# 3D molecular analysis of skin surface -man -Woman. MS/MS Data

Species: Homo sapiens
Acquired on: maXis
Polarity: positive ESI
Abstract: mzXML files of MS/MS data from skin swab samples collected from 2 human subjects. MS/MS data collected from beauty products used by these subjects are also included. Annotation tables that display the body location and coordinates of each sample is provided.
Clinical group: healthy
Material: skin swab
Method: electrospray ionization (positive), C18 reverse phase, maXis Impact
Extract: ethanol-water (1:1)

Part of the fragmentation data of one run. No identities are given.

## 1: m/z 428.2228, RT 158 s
mz = [133.0740, 177.0990, 181.0868, 184.0690, 186.0670, 219.1457, 220.1427, 233.1170, 236.0798, 245.1902, 251.1273, 263.0512, 278.0941, 287.0640, 289.1009, 314.1434, 330.0831, 354.1159, 368.9906, 415.2520, 425.7727, 426.2903]
h = [67, 84, 70, 90, 78, 63, 66, 67, 76, 67, 57, 55, 57, 75, 72, 57, 63, 88, 64, 100, 58, 70]

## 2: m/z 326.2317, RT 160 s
mz = [120.9611, 123.0428, 131.0750, 133.0907, 144.0900, 147.0423, 174.9663, 175.0365, 176.1476, 177.0495, 177.1108, 205.0501, 217.0413, 221.1388, 237.1113, 238.1299, 244.1312, 265.1469, 267.2542, 276.1273, 285.2715, 297.0628]
h = [54, 63, 74, 85, 56, 100, 72, 100, 61, 68, 72, 65, 62, 56, 54, 65, 65, 69, 62, 63, 74, 70]

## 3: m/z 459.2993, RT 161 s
mz = [133.0864, 134.0883, 137.0543, 173.0839, 177.1099, 179.1236, 195.0287, 211.7583, 213.0431, 221.1364, 238.1267, 248.2028, 265.1649, 285.1519, 286.1913, 310.1280, 327.1988, 344.6783, 408.8568, 415.2549, 440.1830, 453.5228]
h = [100, 28, 27, 29, 70, 26, 26, 29, 24, 26, 27, 26, 40, 25, 26, 30, 47, 26, 26, 27, 26, 30]

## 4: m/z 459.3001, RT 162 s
mz = [129.1114, 133.0853, 150.0728, 152.8158, 177.1120, 178.1184, 213.1304, 221.1353, 242.0644, 249.1158, 265.1337, 265.1675, 287.0839, 303.1024, 309.1857, 309.2172, 317.1448, 327.1957, 372.2198, 407.2284, 430.9621, 456.9874]
h = [39, 99, 30, 30, 100, 35, 34, 45, 28, 29, 33, 58, 31, 35, 43, 42, 28, 37, 32, 33, 39, 40]

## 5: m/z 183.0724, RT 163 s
mz = [95.1307, 97.9661, 107.0492, 109.0246, 112.9557, 112.9895, 113.9605, 121.0989, 122.9081, 123.0424, 139.0347, 139.9655, 140.0526, 141.9574, 147.0746, 153.0510, 155.0685, 170.0547, 181.0437]
h = [13, 26, 46, 47, 36, 41, 39, 32, 21, 46, 31, 39, 32, 41, 41, 43, 100, 68, 30]

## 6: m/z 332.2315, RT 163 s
mz = [127.0394, 129.0617, 132.0976, 137.0589, 153.0693, 157.0641, 158.9905, 173.1234, 179.0356, 182.0680, 183.0791, 209.1079, 211.0732, 215.0812, 219.1318, 225.2236, 236.7588, 277.1199, 278.1257, 287.1210, 290.0962, 313.0716]
h = [59, 46, 46, 81, 46, 56, 46, 88, 49, 46, 44, 49, 45, 45, 57, 50, 54, 45, 76, 100, 61, 44]

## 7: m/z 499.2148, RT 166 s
mz = [124.0847, 127.0349, 132.0794, 133.0853, 151.0388, 153.0496, 154.0567, 155.0231, 181.0544, 207.1016, 221.1416, 233.0894, 285.0677, 291.1174, 370.2834, 397.2581, 446.9518, 451.2198, 486.2696, 495.5336, 496.2471, 497.2584]
h = [37, 32, 36, 100, 43, 35, 53, 32, 32, 32, 63, 35, 37, 32, 35, 40, 40, 42, 36, 46, 45, 48]

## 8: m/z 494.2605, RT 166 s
mz = [132.0542, 151.0364, 180.0810, 181.0500, 206.0724, 207.0779, 211.0736, 216.0923, 225.0982, 227.0972, 237.0990, 240.0930, 259.1534, 279.1397, 280.1468, 295.1349, 297.1454, 313.1449, 315.1679, 318.7027, 451.2156, 470.0640]
h = [38, 64, 40, 37, 41, 37, 79, 39, 37, 46, 39, 46, 45, 97, 38, 65, 100, 67, 73, 40, 38, 55]

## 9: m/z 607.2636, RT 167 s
mz = [127.0844, 129.0641, 145.0591, 189.0541, 213.1274, 245.0961, 251.1493, 256.0330, 323.1363, 326.1931, 333.0291, 341.0486, 369.1740, 487.1305, 521.6165, 525.2910, 553.2067, 567.0350, 575.3109, 585.0178, 604.5038, 605.2205]
h = [45, 36, 31, 63, 38, 33, 36, 32, 33, 36, 33, 42, 32, 40, 45, 40, 32, 51, 33, 34, 50, 100]

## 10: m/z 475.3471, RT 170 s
mz = [196.1045, 256.1763, 258.0558, 265.1028, 265.1306, 284.1613, 313.1422, 330.6833, 348.0561, 354.2055, 394.2296, 424.9843, 426.1667, 437.2275, 445.1321, 446.6786, 465.2784, 468.1504, 471.2515, 472.2111, 472.4584, 473.1962]
h = [64, 64, 89, 74, 64, 70, 74, 100, 77, 71, 79, 87, 71, 93, 66, 70, 77, 71, 67, 71, 91, 86]

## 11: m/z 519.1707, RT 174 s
mz = [91.0507, 133.0832, 192.0982, 219.0662, 220.0895, 222.1136, 251.1242, 257.0116, 261.1020, 293.1416, 294.1476, 320.1470, 323.6749, 325.1050, 411.1378, 415.2438, 436.7119, 475.1479, 476.6805, 499.2624, 501.1273, 503.2974]
h = [84, 74, 90, 79, 82, 85, 93, 100, 70, 74, 90, 70, 74, 80, 79, 72, 79, 85, 85, 72, 80, 93]

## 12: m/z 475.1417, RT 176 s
mz = [90.9956, 131.0546, 173.0971, 228.0972, 229.1112, 237.9119, 271.1137, 283.1425, 285.1352, 309.1161, 314.0517, 343.0768, 361.2066, 367.1502, 385.1666, 389.0391, 422.1585, 427.4539, 441.1733, 472.2892, 473.1980, 473.3015]
h = [69, 93, 69, 66, 74, 67, 83, 76, 84, 100, 90, 90, 81, 84, 78, 79, 93, 98, 83, 72, 84, 95]

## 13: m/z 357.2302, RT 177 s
mz = [123.1155, 145.0520, 147.1665, 156.0981, 166.0715, 181.0493, 189.0897, 192.7718, 193.0538, 199.2019, 202.1040, 223.8729, 227.1746, 228.1181, 243.0100, 250.1527, 273.0472, 285.0176, 323.1273, 338.1990, 340.2333, 355.1939]
h = [30, 75, 38, 34, 32, 38, 31, 45, 37, 31, 38, 34, 100, 32, 38, 92, 32, 31, 36, 38, 32, 47]

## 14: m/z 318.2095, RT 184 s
mz = [97.0993, 102.0681, 124.0788, 125.0822, 133.0833, 133.1407, 145.0473, 155.0974, 160.1371, 167.0289, 168.1064, 177.1096, 177.1397, 199.1232, 221.1359, 243.1569, 265.1672, 272.1273, 274.1685, 281.1406, 296.1811, 297.0988]
h = [21, 35, 41, 26, 63, 22, 24, 48, 23, 34, 50, 100, 24, 60, 61, 19, 41, 20, 43, 21, 20, 20]

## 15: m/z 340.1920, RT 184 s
mz = [124.1669, 134.0838, 136.9380, 144.0782, 155.1027, 181.0532, 188.1011, 191.0300, 208.0764, 219.1252, 241.1368, 253.0835, 270.1284, 279.1463, 279.1750, 281.1417, 310.1002, 329.1864, 329.6889, 330.7018, 337.6760, 338.3456]
h = [14, 13, 14, 15, 16, 15, 19, 19, 17, 13, 15, 13, 13, 22, 13, 20, 15, 100, 46, 14, 30, 14]

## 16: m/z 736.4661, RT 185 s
mz = [74.9459, 142.0951, 164.9041, 227.1094, 261.1342, 353.1914, 358.9822, 388.1289, 408.1933, 448.1564, 526.2266, 603.2064, 640.8467, 663.6978, 679.4097, 687.7161, 689.2357, 715.5911, 719.4019, 719.4142, 733.2492, 734.6851]
h = [60, 35, 35, 37, 45, 36, 35, 36, 36, 38, 36, 57, 50, 51, 48, 44, 46, 55, 56, 100, 53, 60]

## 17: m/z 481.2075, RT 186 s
mz = [80.9755, 120.0807, 123.9141, 137.0574, 161.0980, 181.0600, 183.0847, 233.0592, 285.1141, 297.1149, 297.1367, 299.1314, 326.1142, 335.1645, 341.0707, 363.0737, 434.1727, 441.1440, 450.1641, 470.6773, 475.2521, 479.2694]
h = [25, 24, 24, 100, 30, 34, 27, 29, 58, 34, 32, 29, 28, 25, 26, 33, 30, 25, 25, 33, 28, 25]

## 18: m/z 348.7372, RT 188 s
mz = [133.0803, 166.0904, 177.1115, 187.0728, 199.1226, 210.1137, 212.1292, 215.0931, 222.1433, 223.2659, 227.0604, 240.1979, 243.1502, 291.1234, 307.1716, 310.0932, 318.7066, 327.6974, 340.2048, 340.7108, 341.2079, 346.2372]
h = [26, 26, 14, 14, 23, 14, 15, 13, 13, 17, 22, 14, 13, 17, 15, 15, 19, 14, 100, 26, 41, 14]

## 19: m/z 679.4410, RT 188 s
mz = [133.0824, 177.1113, 193.1616, 204.8336, 229.0510, 247.0880, 297.1178, 307.0237, 309.1887, 335.2123, 361.1348, 387.0984, 403.1268, 425.2640, 431.1361, 502.1615, 508.8868, 547.3340, 566.7794, 573.3318, 643.5298, 677.8203]
h = [76, 100, 42, 54, 42, 50, 42, 47, 46, 44, 44, 42, 50, 52, 51, 47, 43, 43, 44, 44, 42, 42]

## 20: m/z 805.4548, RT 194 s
mz = [133.0602, 151.0301, 181.0411, 199.0614, 213.0809, 218.1539, 249.9428, 278.0950, 289.1312, 303.0680, 339.1254, 384.2179, 420.8875, 449.2185, 530.1277, 646.8708, 695.0786, 725.5699, 764.2016, 779.7280, 787.3265, 798.6413]
h = [100, 71, 69, 66, 83, 78, 85, 98, 63, 74, 68, 65, 66, 66, 71, 86, 88, 85, 88, 91, 65, 68]

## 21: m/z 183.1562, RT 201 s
mz = [102.1049, 121.1331, 125.0906, 127.1245, 141.9925, 153.1344, 155.1087, 156.1782, 157.1824, 165.1264, 166.2075, 171.8773, 181.0942, 181.1248]
h = [19, 27, 20, 12, 20, 17, 18, 100, 41, 20, 18, 5, 15, 26]

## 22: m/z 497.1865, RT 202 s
mz = [131.1532, 141.1274, 151.1173, 169.1384, 185.1763, 205.2493, 217.0764, 253.2065, 254.2788, 256.1010, 257.3193, 278.2549, 279.2453, 297.3062, 313.2552, 375.9009, 459.1758, 469.4861, 469.9983, 480.4855, 483.8469, 495.5097]
h = [49, 42, 100, 53, 74, 39, 40, 43, 46, 39, 44, 46, 56, 43, 66, 40, 43, 79, 42, 69, 39, 59]

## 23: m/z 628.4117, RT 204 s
mz = [107.0733, 144.1087, 151.0796, 155.1110, 255.1741, 262.2040, 305.2340, 345.2568, 372.7250, 396.1614, 437.3444, 460.7534, 612.4803, 617.8900, 620.0261, 620.5295, 621.0419, 622.5085, 623.0116, 625.5037, 625.9909, 626.1702]
h = [60, 62, 60, 56, 47, 59, 54, 48, 64, 50, 50, 53, 49, 59, 58, 100, 49, 97, 86, 48, 49, 70]

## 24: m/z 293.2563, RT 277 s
mz = [119.0883, 125.0999, 131.0454, 140.1093, 149.1309, 151.0718, 152.0150, 155.0629, 160.1335, 161.1387, 167.1066, 173.0237, 176.1529, 178.0519, 183.0955, 220.9909, 231.9758, 234.0598, 240.1765, 273.0702, 277.2130, 291.0939]
h = [28, 18, 27, 34, 23, 27, 21, 22, 100, 23, 21, 19, 18, 26, 39, 23, 23, 21, 27, 18, 19, 24]

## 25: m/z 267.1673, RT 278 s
mz = [95.0841, 123.0118, 139.0394, 157.0916, 159.0809, 174.9952, 177.0096, 191.0128, 205.1554, 221.0262, 223.1200, 225.0624, 230.0005, 231.1035, 236.0979, 237.1480, 241.9685, 249.1442, 251.1997, 265.0981, 265.1357]
h = [26, 71, 22, 36, 36, 55, 100, 47, 56, 39, 19, 60, 36, 43, 58, 48, 53, 49, 42, 57, 38]

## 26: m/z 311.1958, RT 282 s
mz = [102.0479, 112.0313, 113.9670, 130.9953, 132.0955, 151.1109, 161.0979, 163.1098, 172.0983, 176.9912, 180.0998, 209.0246, 229.0811, 238.1360, 245.1833, 249.1223, 252.1280, 271.1497, 271.2644, 273.0965, 290.1270, 309.1855]
h = [72, 91, 61, 59, 73, 67, 67, 59, 83, 83, 66, 73, 69, 69, 64, 62, 61, 69, 62, 67, 100, 62]

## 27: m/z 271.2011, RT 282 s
mz = [97.1014, 116.0607, 127.0417, 141.0910, 161.0550, 182.1622, 199.1485, 205.0900, 209.1541, 212.9851, 221.1240, 228.0972, 234.1542, 237.0531, 240.2334, 252.1157, 255.2407, 258.0975]
h = [60, 51, 61, 40, 79, 64, 69, 100, 43, 54, 77, 59, 60, 44, 64, 63, 56, 59]

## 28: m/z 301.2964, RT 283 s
mz = [114.0478, 128.9805, 155.1101, 165.9562, 172.0931, 187.0293, 187.8712, 203.1311, 232.0972, 233.1170, 239.7727, 240.1910, 240.2304, 241.2291, 242.2289, 243.9448, 252.1218, 259.0161, 281.0535, 281.1836, 282.2726, 299.1818]
h = [10, 8, 6, 6, 5, 4, 5, 4, 4, 7, 5, 6, 100, 15, 5, 5, 7, 6, 7, 8, 7, 28]

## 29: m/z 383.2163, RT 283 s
mz = [97.0622, 149.1286, 207.1444, 227.1305, 247.0067, 249.0440, 249.1413, 255.1582, 261.1150, 278.1152, 294.0863, 312.0904, 329.1293, 337.0618, 340.1820, 347.2169, 349.6957, 354.2021, 365.1092, 381.1812, 381.2114, 381.2474]
h = [38, 40, 43, 39, 55, 41, 46, 43, 50, 60, 60, 54, 40, 40, 59, 45, 55, 43, 47, 45, 100, 42]

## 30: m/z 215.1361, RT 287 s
mz = [96.0861, 107.0039, 131.0020, 143.9561, 160.1268, 213.1421]
h = [100, 69, 46, 66, 54, 54]

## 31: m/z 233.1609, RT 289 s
mz = [93.9484, 119.0860, 124.8773, 124.9129, 133.0716, 145.0950, 154.9736, 160.0613, 177.0838, 188.0729, 189.1333, 213.1824, 213.7553, 217.0939, 231.1367]
h = [46, 71, 15, 44, 100, 39, 21, 95, 54, 80, 49, 74, 43, 97, 51]

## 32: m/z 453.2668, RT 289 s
mz = [109.0621, 112.9303, 124.0780, 133.0830, 155.0999, 169.1269, 177.1098, 191.0210, 193.1061, 219.8915, 221.1327, 251.0829, 279.1878, 283.2226, 328.2268, 359.1742, 394.2267, 397.1708, 399.2518, 437.2357, 451.2269, 451.2826]
h = [49, 67, 76, 60, 95, 63, 64, 49, 57, 63, 59, 62, 51, 55, 51, 56, 55, 70, 70, 54, 52, 100]

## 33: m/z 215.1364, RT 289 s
mz = [128.0508, 130.9610, 134.0421, 171.0918, 172.1295, 172.9424, 174.9924, 177.0017, 177.0891, 181.2205, 192.9983, 193.1144, 195.9902, 197.1258, 201.1022, 213.0895, 213.1301]
h = [100, 63, 68, 63, 65, 60, 76, 79, 47, 85, 77, 74, 66, 71, 97, 71, 63]

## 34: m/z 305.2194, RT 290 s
mz = [94.0604, 105.0491, 110.1059, 113.0638, 124.9264, 126.9924, 141.0036, 151.0376, 173.8363, 177.1714, 191.0680, 195.1499, 211.0610, 259.2178, 265.1826, 279.2048, 287.2023, 289.2092, 296.1341]
h = [43, 30, 74, 32, 46, 83, 46, 67, 46, 62, 52, 43, 70, 86, 67, 55, 100, 65, 71]

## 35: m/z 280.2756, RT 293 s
mz = [107.0816, 112.8967, 113.1209, 123.9718, 135.0303, 178.1396, 187.1436, 197.9927, 199.1823, 205.1955, 208.9586, 243.1714, 248.2312, 250.2577, 258.1488, 262.2531, 263.1191, 263.1546, 263.2353, 278.1849, 278.2413]
h = [92, 75, 62, 92, 98, 85, 100, 12, 73, 100, 63, 62, 87, 71, 96, 69, 90, 21, 65, 54, 94]

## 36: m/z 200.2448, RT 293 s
mz = [106.0079, 109.1017, 116.9759, 136.0544, 155.1051, 158.0411, 169.0728, 182.9663, 184.1053]
h = [7, 60, 62, 38, 100, 49, 36, 66, 43]

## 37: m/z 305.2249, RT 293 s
mz = [125.0956, 171.0843, 179.0705, 202.9269, 205.1642, 211.0263, 232.0699, 243.1714, 246.1504, 253.1942, 263.1740, 264.2243, 270.1512, 270.2723, 291.1959, 303.1855]
h = [96, 89, 85, 72, 37, 33, 70, 70, 100, 67, 89, 87, 87, 91, 59, 76]

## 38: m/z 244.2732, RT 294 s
mz = [91.0508, 114.0521, 121.0292, 142.1617, 184.0988, 206.1947, 207.1417, 210.0188, 212.1497, 219.1961, 222.1405, 223.0491, 226.2198, 229.1928, 235.1544, 242.1424, 242.1950]
h = [79, 68, 89, 82, 64, 75, 55, 55, 82, 34, 66, 36, 68, 57, 100, 68, 82]

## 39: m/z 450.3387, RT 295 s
mz = [102.0659, 129.0688, 133.0856, 155.1647, 172.1037, 193.1563, 194.0757, 213.1335, 216.0167, 228.1335, 305.1821, 312.1293, 313.0477, 364.2202, 375.2023, 387.2516, 396.7752, 403.6629, 409.2399, 414.3044, 415.3133, 433.3212]
h = [74, 73, 77, 100, 57, 73, 66, 70, 66, 64, 67, 64, 61, 66, 69, 60, 70, 60, 77, 77, 64, 84]

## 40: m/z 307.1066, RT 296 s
mz = [86.8968, 114.9679, 119.0798, 151.0060, 161.0654, 174.9535, 175.1457, 186.9517, 187.1547, 232.0186, 245.1931, 247.0977, 249.1039, 249.1416, 263.1937, 274.1866, 283.0793, 289.1893, 298.1723, 305.1569, 305.2076]
h = [16, 33, 15, 40, 68, 37, 36, 48, 68, 16, 40, 51, 33, 44, 40, 26, 37, 48, 18, 29, 100]

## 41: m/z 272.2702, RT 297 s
mz = [126.1639, 128.9488, 135.1149, 146.0940, 165.1597, 171.0894, 174.9505, 183.1715, 186.7952, 193.0592, 214.1339, 224.2370, 225.8903, 231.1793, 235.1205, 236.2361, 237.1757, 237.2370, 247.1943, 254.2457, 255.2483, 256.2527]
h = [8, 8, 11, 7, 7, 6, 6, 10, 7, 6, 7, 14, 8, 6, 7, 10, 9, 6, 11, 100, 23, 7]

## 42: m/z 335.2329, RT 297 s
mz = [118.9884, 127.0776, 145.0999, 160.0790, 195.9068, 211.0898, 213.9621, 235.1114, 243.8887, 259.1729, 263.1286, 265.1177, 277.1070, 279.1016, 279.2313, 288.9384, 291.1957, 297.1417, 317.2072, 333.1453, 333.1985, 333.3088]
h = [43, 49, 42, 54, 44, 38, 37, 46, 51, 33, 47, 46, 41, 57, 41, 49, 41, 57, 54, 35, 100, 48]

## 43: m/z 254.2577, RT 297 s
mz = [83.0463, 98.9892, 121.0991, 179.0650, 189.0869, 193.0813, 193.1145, 193.9950, 211.1014, 214.1193, 224.2452, 252.1786]
h = [100, 58, 88, 86, 85, 55, 15, 66, 89, 62, 51, 63]

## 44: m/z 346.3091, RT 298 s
mz = [95.0821, 109.0329, 113.9477, 153.0175, 173.1255, 192.0427, 192.8963, 194.8633, 201.1472, 209.0617, 212.2621, 222.8256, 227.1570, 227.1972, 228.2011, 294.3144, 304.1842, 311.1973, 312.3570, 327.1782, 343.9540, 344.1238]
h = [7, 5, 6, 6, 8, 11, 5, 8, 6, 7, 11, 7, 6, 100, 15, 9, 8, 6, 6, 6, 7, 12]

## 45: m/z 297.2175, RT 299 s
mz = [106.0610, 109.0994, 151.1106, 195.0300, 195.0856, 212.1549, 221.0260, 232.2149, 235.1690, 236.1374, 237.1109, 237.1906, 239.0855, 241.0003, 243.2019, 253.1303, 257.1164, 257.2213, 257.2441, 260.1730, 265.2099, 269.1408]
h = [77, 100, 72, 48, 61, 91, 62, 67, 67, 73, 64, 84, 48, 62, 70, 69, 50, 61, 64, 70, 84, 73]

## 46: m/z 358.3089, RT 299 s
mz = [107.0800, 134.9999, 141.0529, 150.8441, 170.1273, 171.0995, 171.8448, 199.0639, 240.1822, 244.1277, 245.1113, 254.0018, 254.2452, 255.2466, 293.0184, 293.1172, 299.2685, 322.2866, 339.3302, 342.1957, 344.2013, 356.2675]
h = [28, 27, 26, 31, 25, 22, 27, 33, 27, 22, 25, 30, 100, 28, 31, 23, 23, 27, 22, 62, 22, 28]

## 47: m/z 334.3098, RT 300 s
mz = [107.0862, 118.0631, 133.0991, 140.0102, 177.0201, 184.8931, 205.0897, 223.0812, 227.8054, 233.1835, 255.0086, 273.2310, 274.2221, 275.1221, 277.1474, 298.2677, 316.0187, 316.2852, 317.2794, 326.1389, 332.1395, 332.1975]
h = [18, 24, 20, 18, 25, 24, 22, 21, 29, 22, 29, 23, 22, 18, 27, 19, 21, 100, 54, 28, 28, 21]

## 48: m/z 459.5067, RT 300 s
mz = [95.0472, 118.0631, 156.0108, 177.1102, 200.1493, 213.2347, 227.1451, 228.2604, 230.2477, 231.2456, 245.1270, 248.9901, 249.1754, 256.0741, 287.1411, 382.3201, 389.8593, 397.1667, 399.1284, 420.9320, 456.8086, 457.2511]
h = [13, 15, 12, 15, 12, 12, 12, 20, 100, 20, 15, 11, 13, 12, 12, 11, 17, 16, 13, 14, 12, 11]

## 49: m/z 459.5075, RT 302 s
mz = [125.0910, 146.0699, 167.0294, 194.0559, 197.9314, 198.1330, 203.1366, 205.8344, 212.1522, 227.1457, 230.2485, 239.8280, 267.1760, 282.1754, 282.9950, 343.2130, 348.0264, 369.0973, 399.2639, 400.9239, 441.7584, 457.2822]
h = [15, 19, 20, 21, 20, 16, 20, 19, 15, 20, 100, 19, 18, 15, 21, 24, 16, 18, 20, 16, 18, 22]

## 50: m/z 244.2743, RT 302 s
mz = [112.9896, 117.0985, 159.0533, 183.1519, 192.1036, 196.1909, 198.1050, 203.1366, 211.0984, 213.9707, 221.0914, 224.0396, 229.2045, 238.0652, 242.2782]
h = [95, 29, 78, 25, 37, 56, 98, 57, 59, 54, 100, 44, 84, 86, 32]

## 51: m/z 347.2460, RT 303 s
mz = [95.0823, 139.1827, 145.0544, 167.1041, 183.0982, 185.1167, 189.0787, 221.1418, 226.1836, 227.2023, 228.1813, 246.1035, 251.0831, 273.0768, 287.1955, 306.2535, 308.1215, 311.2190, 328.2812, 331.2990, 345.0702, 345.1757]
h = [59, 78, 64, 85, 62, 56, 45, 62, 47, 64, 52, 56, 40, 37, 100, 58, 59, 49, 41, 40, 71, 45]

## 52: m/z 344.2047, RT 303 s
mz = [98.9852, 135.0025, 141.0910, 162.0210, 163.0199, 164.0082, 183.1682, 185.1288, 240.2281, 241.2341, 259.2113, 265.1826, 282.0652, 284.2621, 285.0814, 287.2056, 296.2470, 309.2385, 311.2260, 317.1877, 327.1968, 342.2552]
h = [41, 65, 82, 53, 66, 48, 47, 34, 100, 88, 40, 53, 49, 49, 51, 63, 47, 53, 45, 42, 82, 32]

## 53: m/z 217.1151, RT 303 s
mz = [174.9887, 215.0901, 215.2566]
h = [85, 100, 93]

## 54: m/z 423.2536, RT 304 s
mz = [107.9696, 115.0723, 133.0854, 150.9323, 172.1009, 195.0942, 211.0985, 231.1066, 261.0762, 269.1478, 292.2699, 295.1519, 333.9995, 336.8570, 363.1558, 375.1709, 378.1720, 385.9089, 403.2599, 405.1310, 421.2353, 421.2907]
h = [78, 54, 68, 68, 58, 60, 64, 61, 81, 61, 58, 64, 56, 62, 68, 76, 57, 58, 65, 69, 100, 64]

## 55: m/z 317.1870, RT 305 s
mz = [79.9081, 138.8870, 149.0556, 171.0972, 171.1414, 179.1396, 192.0540, 202.0517, 211.0754, 212.1059, 227.1996, 228.2113, 254.2433, 261.9677, 263.2319, 278.2411, 301.1794, 314.7573, 315.2199]
h = [9, 21, 29, 34, 32, 20, 20, 31, 28, 19, 23, 19, 24, 25, 18, 21, 17, 18, 100]

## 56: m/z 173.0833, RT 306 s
mz = [113.0151, 115.0297, 130.9658, 132.0636, 153.9597, 155.1027, 160.0943]
h = [100, 79, 64, 85, 83, 70, 89]

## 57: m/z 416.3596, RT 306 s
mz = [147.0748, 180.9824, 209.1198, 223.9415, 229.1415, 245.1399, 245.2521, 283.1963, 284.1884, 294.9744, 295.1350, 299.1832, 332.1111, 338.1296, 355.1692, 362.4106, 370.1768, 373.2925, 387.2044, 398.2192, 401.2153, 414.3647]
h = [70, 68, 95, 84, 60, 86, 70, 91, 68, 65, 96, 67, 68, 82, 100, 75, 86, 96, 79, 79, 60, 72]

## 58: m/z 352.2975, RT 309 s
mz = [151.0033, 151.1011, 152.8258, 153.1926, 160.1344, 175.1691, 205.1185, 218.1775, 224.9760, 266.9745, 287.1651, 289.1820, 292.1917, 293.1790, 295.2032, 315.1883, 333.2071, 344.2019, 349.7849]
h = [89, 81, 42, 19, 74, 100, 75, 91, 33, 82, 74, 63, 46, 49, 95, 81, 61, 56, 28]

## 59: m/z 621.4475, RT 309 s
mz = [102.0700, 124.0848, 155.0973, 166.0920, 177.1125, 237.8013, 239.9760, 255.1263, 276.1206, 276.1570, 345.1995, 347.9374, 349.1821, 413.2104, 440.1872, 497.3165, 533.7769, 560.2833, 579.2126, 619.3160, 619.3707, 619.4487]
h = [49, 70, 71, 56, 100, 60, 51, 56, 55, 61, 54, 71, 61, 69, 55, 51, 67, 51, 55, 60, 93, 51]

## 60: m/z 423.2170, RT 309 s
mz = [207.0326, 216.9065, 251.1273, 260.9541, 271.9728, 279.1182, 299.1417, 307.1701, 309.7741, 319.0050, 321.1769, 326.1860, 335.0806, 347.2288, 352.2943, 368.1461, 369.2351, 383.1810, 405.2633, 407.2368, 421.2157, 421.2540]
h = [38, 36, 43, 54, 39, 36, 40, 42, 47, 36, 36, 36, 55, 49, 48, 56, 50, 39, 40, 41, 100, 51]

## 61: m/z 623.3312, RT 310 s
mz = [102.0901, 133.0113, 133.0419, 134.0700, 166.0895, 188.1004, 210.1109, 221.1288, 237.8137, 243.1559, 258.1584, 276.8256, 281.1870, 282.1455, 331.1845, 343.1580, 352.2758, 559.4218, 613.5064, 620.8455, 621.4166, 621.8274]
h = [17, 18, 18, 17, 17, 20, 16, 19, 22, 19, 24, 20, 17, 21, 21, 17, 18, 23, 22, 19, 100, 17]

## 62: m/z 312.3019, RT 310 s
mz = [145.0640, 149.0546, 175.1270, 177.0893, 181.0600, 185.1019, 221.0383, 227.0645, 227.1095, 239.0737, 251.0139, 251.1905, 265.2702, 268.1075, 268.1498, 277.2198, 279.2081, 292.2224, 294.2706, 297.2105, 302.7115, 307.0865]
h = [58, 63, 68, 60, 64, 100, 73, 90, 60, 63, 68, 66, 66, 76, 71, 71, 58, 76, 74, 71, 79, 74]

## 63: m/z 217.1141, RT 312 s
mz = [100.9893, 111.1107, 130.9978, 157.0396, 157.9537, 160.9845, 170.0526, 173.7997, 174.9903, 178.1106, 183.0877, 194.1090, 207.1102, 215.0525, 215.2510]
h = [78, 76, 56, 73, 39, 69, 85, 10, 64, 85, 86, 85, 100, 42, 71]
